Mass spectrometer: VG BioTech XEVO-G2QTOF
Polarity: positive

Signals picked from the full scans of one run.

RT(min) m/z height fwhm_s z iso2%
0.09 128.952 3.0e2 2 - -
0.09 159.970 2.9e2 1 - -
0.09 143.958 3.6e2 0 - -
0.09 135.945 3.1e2 2 - -
0.11 130.966 3.3e2 1 - -
0.13 158.005 3.0e2 2 - -
0.21 113.963 2.6e2 1 - -
0.21 159.968 4.5e2 2 - -
0.23 130.965 3.0e2 1 - -
0.25 143.957 2.8e2 1 - -
0.27 135.945 3.1e2 1 - -
0.29 145.928 2.6e2 0 - -
0.30 128.950 2.9e2 1 - -
0.31 158.003 3.4e2 2 - -
0.32 158.001 2.8e2 2 - -
0.32 159.968 4.7e2 1 - -
0.39 158.003 3.5e2 1 - -
0.39 159.968 3.8e2 1 - -
0.40 130.966 3.6e2 3 - -
0.41 143.959 3.3e2 5 - -
0.42 158.005 4.2e2 1 - -
0.43 130.965 3.2e2 1 - -
0.43 143.962 2.8e2 1 - -
0.43 182.986 2.8e2 1 - -
0.43 113.964 2.8e2 2 - -
0.44 135.945 2.9e2 1 - -
0.45 130.967 4.1e2 1 - -
0.46 158.003 3.7e2 1 - -
0.46 143.961 2.8e2 3 - -
0.47 186.955 4.5e2 2 - -
0.47 135.945 2.9e2 1 - -
0.48 159.968 4.8e2 1 - -
0.50 182.983 3.0e2 1 - -
0.50 143.958 2.8e2 2 - -
0.50 130.966 2.8e2 4 - -
0.51 186.960 3.5e2 2 - -
0.51 128.951 3.5e2 0 - -
0.51 113.967 2.7e2 1 - -
0.52 159.971 4.6e2 1 - -
0.52 130.966 3.6e2 2 - -
0.54 182.988 2.6e2 2 - -
0.54 135.945 3.6e2 1 - -
0.55 182.985 2.9e2 1 - -
0.56 186.957 5.5e2 2 - -
0.56 128.950 2.8e2 2 - -
0.58 186.960 4.2e2 3 - -
0.61 143.958 2.9e2 3 - -
0.62 130.967 3.2e2 1 - -
0.62 186.959 5.8e2 2 - -
0.63 159.972 3.7e2 1 - -
0.63 158.003 3.7e2 1 - -
0.65 186.956 5.2e2 1 - -
0.65 159.969 4.5e2 1 - -
0.66 113.964 2.6e2 1 - -
0.67 159.968 3.5e2 1 - -
0.70 187.058 3.3e2 2 - -
0.70 186.958 2.8e2 1 - -
0.70 147.168 3.6e2 3 - -
0.70 152.041 4.2e2 2 - -
0.71 257.980 3.3e2 1 - -
0.71 116.985 3.0e2 3 - -
0.71 243.997 3.3e2 2 - -
0.72 398.907 4.7e2 1 - -
0.72 102.031 4.2e2 1 - -
0.72 313.923 4.0e2 1 - -
0.72 257.974 3.9e2 1 - -
0.72 284.927 3.5e2 1 - -
0.72 296.941 3.4e2 1 - -
0.72 240.967 2.8e2 1 - -
0.72 146.030 4.9e2 2 - -
0.72 255.940 3.5e2 1 - -
0.72 240.971 3.2e2 3 - -
0.72 270.947 3.0e2 1 - -
0.72 384.927 5.9e2 2 - -
0.72 241.964 4.2e2 1 - -
0.72 400.906 3.7e2 1 - -
0.72 218.947 3.6e2 1 - -
0.72 638.882 3.6e2 1 - -
0.72 654.862 3.6e2 1 - -
0.72 640.886 3.6e2 2 - -
0.72 217.951 3.6e2 1 - -
0.72 524.899 3.5e2 1 1 -
0.72 558.858 3.1e2 1 - -
0.72 540.886 3.1e2 1 - -
0.72 265.930 3.0e2 1 - -
0.72 242.998 2.9e2 1 - -
0.73 141.957 4.2e2 0 - -
0.73 655.864 3.1e2 2 - -
0.73 427.912 2.8e2 1 - -
0.73 314.919 5.3e2 2 - -
0.73 226.988 5.2e2 3 - -
0.73 313.919 4.4e2 1 - -
0.73 383.928 3.7e2 2 - -
0.73 269.952 3.6e2 2 - -
0.73 444.871 3.4e2 1 - -
0.73 428.898 6.3e2 1 1 -
0.73 410.929 5.2e2 2 - -
0.73 270.946 4.7e2 2 - -
0.73 167.015 3.9e2 2 - -
0.73 296.945 3.2e2 2 - -
0.73 105.004 4.1e2 3 - -
0.73 541.884 3.4e2 1 - -
0.73 458.863 2.9e2 0 - -
0.73 149.954 4.0e2 3 - -
0.73 218.952 3.2e2 2 - -
0.74 556.857 5.3e2 3 - -
0.74 284.923 3.6e2 1 - -
0.74 540.875 3.5e2 1 - -
0.74 410.922 6.1e2 3 - -
0.74 399.911 4.6e2 1 - -
0.74 638.889 3.3e2 1 1 -
0.74 244.000 3.5e2 1 - -
0.74 147.170 3.2e2 1 - -
0.74 398.905 6.4e2 2 - -
0.74 203.974 3.6e2 1 - -
0.74 656.860 3.2e2 2 - -
0.74 411.927 2.9e2 2 - -
0.74 102.034 4.2e2 4 - -
0.74 330.933 3.0e2 2 - -
0.74 398.912 6.4e2 2 - -
0.74 218.984 4.4e2 1 - -
0.75 412.927 3.5e2 0 - -
0.75 670.842 2.9e2 1 - -
0.75 255.943 3.7e2 1 - -
0.75 242.999 3.2e2 1 - -
0.75 413.873 3.2e2 3 - -
0.75 232.929 3.0e2 1 - -
0.75 238.884 2.7e2 1 - -
0.75 156.018 5.8e2 1 - -
0.75 257.979 3.0e2 2 - -
0.75 115.989 2.9e2 1 - -
0.75 149.952 3.2e2 1 - -
0.76 400.899 2.9e2 1 1 -
0.76 199.940 6.2e2 1 - -
0.76 263.931 3.6e2 1 - -
0.76 105.000 3.3e2 1 - -
0.76 313.923 3.0e2 1 - -
0.76 427.900 5.3e2 3 - -
0.76 444.872 2.9e2 2 - -
0.76 115.086 5.2e2 2 - -
0.76 328.903 4.0e2 1 - -
0.76 132.129 3.4e2 1 - -
0.77 201.072 4.1e2 2 - -
0.77 241.964 3.7e2 1 - -
0.77 399.006 3.5e2 1 - -
0.77 130.086 3.2e2 2 - -
0.77 270.943 2.7e2 1 - -
0.77 369.172 4.3e2 1 - -
0.77 102.036 2.9e2 1 - -
0.77 350.884 3.9e2 1 - -
0.78 328.899 2.7e2 1 - -
0.78 450.822 3.7e2 1 - -
0.78 518.815 3.3e2 1 - -
0.78 322.989 5.0e2 1 - -
0.78 376.938 3.8e2 1 - -
0.78 518.805 3.5e2 1 1 101
0.78 572.750 3.1e2 1 - -
0.78 147.112 2.9e2 2 - -
0.78 156.077 2.8e2 3 - -
0.78 420.805 5.5e2 1 - -
0.78 422.932 3.4e2 1 - -
0.79 574.749 4.9e2 1 - -
0.79 323.866 2.7e2 1 - -
0.79 656.713 4.5e2 1 - -
0.79 658.713 3.9e2 1 - -
0.80 207.889 3.5e2 1 - -
0.80 406.822 3.4e2 1 - -
0.80 211.006 4.7e2 1 - -
0.80 504.765 5.5e2 2 - -
0.80 740.681 3.5e2 2 - -
0.80 1048.505 2.9e2 1 - -
0.80 223.024 4.3e2 2 - -
0.80 376.810 3.6e2 3 - -
0.80 656.702 3.3e2 1 - -
0.80 742.668 2.8e2 2 - -
0.80 878.563 6.4e2 1 - -
0.80 292.970 5.4e2 3 - -
0.80 490.784 4.8e2 1 - -
0.80 376.805 4.6e2 1 - -
0.80 546.853 3.5e2 0 - -
0.81 628.815 5.8e2 2 1 72
0.81 1132.456 4.2e2 2 - -
0.81 1132.468 4.2e2 1 - -
0.81 1384.327 3.8e2 1 1 -
0.81 1214.427 3.6e2 1 - -
0.81 630.691 3.1e2 2 - -
0.81 1300.389 3.0e2 1 1 -
0.81 1089.486 2.8e2 1 - -
0.81 1130.457 5.0e2 1 - -
0.81 526.755 2.9e2 1 - -
0.81 1046.500 6.0e2 1 1 102
0.81 210.883 4.6e2 2 - -
0.81 921.558 4.0e2 1 1 -
0.81 586.865 3.7e2 1 - -
0.81 1132.483 3.2e2 1 - -
0.81 293.850 2.8e2 2 - -
0.81 714.660 2.7e2 1 - -
0.81 1218.418 2.7e2 1 - -
0.82 1050.489 3.8e2 1 - -
0.82 963.537 3.8e2 2 - -
